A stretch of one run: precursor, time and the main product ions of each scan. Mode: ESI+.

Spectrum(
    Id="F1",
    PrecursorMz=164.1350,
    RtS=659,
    peaks=[(74.041, 90), (102.048, 96), (107.070, 72), (120.080, 444), (121.087, 124), (123.096, 81), (128.065, 86), (133.086, 86), (134.097, 315), (135.104, 1000), (136.111, 151), (148.111, 230), (149.120, 390), (150.137, 86)]
)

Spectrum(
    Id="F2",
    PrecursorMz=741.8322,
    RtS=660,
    peaks=[(176.072, 166), (195.107, 154), (200.953, 159), (226.948, 520), (264.168, 154), (265.961, 756), (266.956, 151), (267.966, 171), (336.927, 1000), (362.926, 364), (401.937, 171), (404.918, 163), (472.901, 173), (489.886, 159)]
)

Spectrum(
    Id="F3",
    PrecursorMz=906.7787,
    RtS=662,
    peaks=[(90.979, 113), (158.965, 204), (226.952, 582), (294.932, 153), (294.937, 132), (362.930, 541), (430.914, 1000), (431.912, 150), (432.913, 175), (498.898, 652), (499.901, 105), (566.896, 383), (634.879, 196), (702.869, 188)]
)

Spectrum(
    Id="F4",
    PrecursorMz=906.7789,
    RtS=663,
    peaks=[(150.125, 93), (158.963, 155), (176.976, 113), (226.950, 490), (362.932, 440), (363.924, 139), (430.915, 1000), (498.903, 190), (500.902, 147), (537.912, 90), (566.883, 346), (634.873, 172), (635.883, 122), (702.872, 116)]
)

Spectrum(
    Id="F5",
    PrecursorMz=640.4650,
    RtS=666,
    peaks=[(119.085, 186), (127.148, 195), (200.947, 201), (216.924, 264), (226.952, 374), (303.225, 248), (337.273, 393), (338.277, 239), (359.256, 1000), (368.901, 192), (375.917, 198), (598.551, 211), (637.503, 189), (638.476, 179)]
)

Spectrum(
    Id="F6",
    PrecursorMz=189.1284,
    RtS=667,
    peaks=[(93.072, 88), (106.900, 94), (106.997, 123), (120.084, 110), (134.098, 1000), (135.100, 103), (146.107, 84), (147.088, 92), (148.113, 88), (149.120, 336), (150.123, 169), (173.108, 136), (174.109, 90), (175.133, 106)]
)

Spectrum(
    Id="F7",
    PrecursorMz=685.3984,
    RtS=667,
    peaks=[(150.129, 1000), (151.130, 406), (158.967, 693), (176.036, 419), (200.952, 350), (226.957, 650), (285.016, 375), (302.146, 350), (327.034, 312), (404.927, 400), (462.909, 356), (471.422, 369), (484.150, 350), (683.450, 350)]
)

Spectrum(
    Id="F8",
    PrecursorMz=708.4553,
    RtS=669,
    peaks=[(200.950, 134), (226.953, 490), (242.918, 141), (260.133, 147), (265.959, 136), (362.925, 272), (551.335, 222), (607.401, 447), (608.388, 236), (609.392, 247), (639.504, 1000), (640.512, 705), (663.463, 170), (664.463, 163)]
)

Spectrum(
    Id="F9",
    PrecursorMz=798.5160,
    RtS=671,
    peaks=[(108.080, 42), (108.963, 47), (121.087, 111), (122.094, 41), (136.113, 1000), (137.113, 179), (138.122, 57), (158.967, 61), (183.094, 52), (226.953, 112), (265.965, 44), (294.937, 66), (362.920, 42), (431.918, 43)]
)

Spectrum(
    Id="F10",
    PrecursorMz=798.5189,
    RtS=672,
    peaks=[(121.090, 87), (136.111, 1000), (137.115, 150), (226.949, 100), (241.038, 57), (294.933, 58), (352.909, 60), (362.929, 80), (401.242, 60), (430.918, 115), (447.907, 56), (461.055, 63), (624.845, 81), (796.576, 58)]
)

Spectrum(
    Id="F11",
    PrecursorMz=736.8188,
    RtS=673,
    peaks=[(158.966, 300), (226.950, 1000), (230.926, 147), (294.934, 158), (301.209, 164), (362.925, 475), (430.917, 359), (498.897, 180), (530.866, 164), (557.884, 150), (566.882, 174), (668.507, 145), (687.499, 188), (702.865, 156)]
)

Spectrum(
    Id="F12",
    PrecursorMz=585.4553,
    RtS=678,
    peaks=[(106.956, 182), (140.960, 179), (158.966, 448), (175.954, 175), (217.117, 172), (226.954, 1000), (243.940, 273), (294.924, 192), (303.231, 201), (304.231, 334), (519.270, 198), (576.841, 175), (582.524, 172), (583.374, 182)]
)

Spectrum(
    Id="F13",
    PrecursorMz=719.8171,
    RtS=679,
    peaks=[(158.963, 169), (226.951, 1000), (227.057, 201), (242.934, 499), (265.967, 329), (311.924, 373), (339.276, 178), (362.924, 516), (404.925, 178), (430.908, 189), (430.977, 207), (498.906, 280), (675.494, 513), (676.498, 230)]
)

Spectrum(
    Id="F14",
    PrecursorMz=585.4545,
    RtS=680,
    peaks=[(158.963, 465), (175.955, 283), (200.950, 606), (226.954, 732), (243.941, 601), (265.959, 449), (265.995, 283), (287.120, 283), (303.227, 1000), (304.233, 409), (333.206, 349), (336.924, 439), (341.059, 288), (497.407, 288)]
)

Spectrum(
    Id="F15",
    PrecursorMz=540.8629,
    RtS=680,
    peaks=[(133.987, 150), (158.963, 619), (197.979, 137), (198.975, 145), (200.952, 1000), (226.953, 208), (230.935, 124), (236.993, 137), (265.961, 281), (268.028, 153), (268.944, 145), (282.308, 142), (507.856, 163), (538.447, 129)]
)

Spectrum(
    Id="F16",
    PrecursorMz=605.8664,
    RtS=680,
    peaks=[(128.958, 177), (129.986, 197), (162.932, 143), (197.972, 171), (198.114, 146), (200.954, 1000), (226.950, 652), (250.136, 163), (265.963, 463), (268.957, 152), (310.934, 146), (325.208, 683), (327.227, 803), (336.924, 298)]
)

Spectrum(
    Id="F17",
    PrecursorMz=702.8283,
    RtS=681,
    peaks=[(158.964, 140), (226.950, 1000), (227.953, 125), (237.105, 33), (252.960, 41), (267.974, 36), (294.941, 163), (345.016, 42), (360.856, 35), (362.923, 279), (363.921, 39), (430.914, 81), (498.896, 33), (566.888, 69)]
)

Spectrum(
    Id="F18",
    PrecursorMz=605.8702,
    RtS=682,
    peaks=[(129.991, 252), (158.960, 298), (181.084, 135), (200.951, 900), (226.949, 1000), (230.928, 157), (242.917, 141), (265.960, 507), (294.944, 173), (327.229, 182), (355.133, 146), (434.890, 135), (469.355, 176), (508.252, 179)]
)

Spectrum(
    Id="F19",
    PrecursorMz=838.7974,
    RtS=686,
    peaks=[(158.965, 159), (226.952, 507), (265.963, 89), (294.940, 282), (362.928, 731), (393.050, 79), (430.913, 1000), (431.920, 254), (443.921, 91), (498.899, 421), (566.894, 253), (601.541, 77), (635.898, 87), (702.867, 93)]
)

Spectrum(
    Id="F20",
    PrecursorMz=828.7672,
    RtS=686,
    peaks=[(158.965, 358), (216.916, 275), (226.949, 472), (270.982, 349), (336.928, 445), (352.900, 397), (362.924, 292), (420.879, 1000), (422.878, 336), (430.919, 432), (447.920, 275), (488.873, 288), (498.896, 275), (540.893, 280)]
)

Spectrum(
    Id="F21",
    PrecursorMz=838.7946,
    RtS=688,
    peaks=[(158.965, 123), (163.002, 63), (226.952, 783), (227.953, 93), (294.941, 108), (362.928, 373), (430.915, 1000), (431.915, 141), (432.912, 73), (481.222, 68), (498.906, 218), (499.913, 76), (566.894, 223), (702.863, 132)]
)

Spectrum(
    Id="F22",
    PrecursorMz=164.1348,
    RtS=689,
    peaks=[(106.058, 65), (120.081, 197), (121.088, 133), (122.095, 90), (128.855, 69), (131.071, 63), (134.097, 770), (135.105, 1000), (136.109, 135), (137.111, 125), (147.097, 76), (148.113, 460), (149.120, 186), (162.136, 67)]
)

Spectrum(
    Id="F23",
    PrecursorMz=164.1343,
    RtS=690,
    peaks=[(94.068, 115), (103.056, 112), (107.074, 78), (120.082, 231), (121.092, 146), (132.081, 88), (133.088, 108), (134.097, 1000), (135.104, 857), (136.106, 149), (145.096, 71), (148.111, 322), (149.120, 202), (150.122, 81)]
)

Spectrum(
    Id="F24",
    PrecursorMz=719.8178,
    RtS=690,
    peaks=[(158.963, 308), (200.950, 167), (226.952, 1000), (242.926, 154), (265.963, 219), (294.934, 143), (336.923, 138), (337.938, 118), (350.190, 127), (362.929, 181), (430.914, 253), (449.046, 163), (535.080, 161), (583.452, 136)]
)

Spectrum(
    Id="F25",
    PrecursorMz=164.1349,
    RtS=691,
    peaks=[(91.055, 81), (93.066, 99), (119.074, 68), (120.081, 399), (121.089, 72), (133.096, 81), (134.097, 829), (135.104, 1000), (136.109, 164), (146.097, 181), (147.100, 79), (148.112, 144), (149.119, 144), (162.126, 68)]
)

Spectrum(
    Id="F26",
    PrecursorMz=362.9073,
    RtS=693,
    peaks=[(90.977, 375), (92.985, 117), (104.108, 199), (158.965, 1000), (160.973, 180), (226.951, 414), (230.067, 211), (232.060, 113), (233.071, 219), (263.129, 191), (327.166, 145), (344.237, 125), (361.171, 133), (361.258, 172)]
)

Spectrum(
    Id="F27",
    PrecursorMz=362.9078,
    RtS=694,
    peaks=[(90.977, 341), (158.962, 1000), (177.095, 137), (207.134, 182), (226.949, 360), (230.065, 194), (232.056, 121), (240.052, 159), (241.046, 131), (241.280, 207), (242.048, 150), (316.302, 220), (319.182, 169), (346.172, 112)]
)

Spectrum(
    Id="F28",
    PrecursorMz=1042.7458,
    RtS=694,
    peaks=[(150.127, 198), (158.961, 166), (226.949, 917), (270.975, 182), (362.921, 373), (430.913, 777), (498.903, 663), (499.900, 236), (566.893, 745), (608.899, 169), (634.874, 1000), (702.869, 449), (770.853, 229), (889.021, 220)]
)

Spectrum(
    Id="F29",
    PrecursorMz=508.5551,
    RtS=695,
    peaks=[(106.951, 906), (133.001, 1000), (150.131, 797), (158.956, 609), (178.053, 891), (197.977, 656), (218.923, 688), (226.951, 625), (230.972, 812), (250.143, 765), (374.297, 641), (379.272, 703), (449.262, 735), (475.297, 781)]
)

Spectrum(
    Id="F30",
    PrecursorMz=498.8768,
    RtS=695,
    peaks=[(90.977, 96), (158.963, 1000), (159.966, 42), (226.949, 647), (227.947, 81), (229.044, 40), (244.295, 43), (294.934, 79), (298.913, 81), (366.902, 42), (410.259, 41), (495.571, 151), (496.335, 49), (496.566, 233)]
)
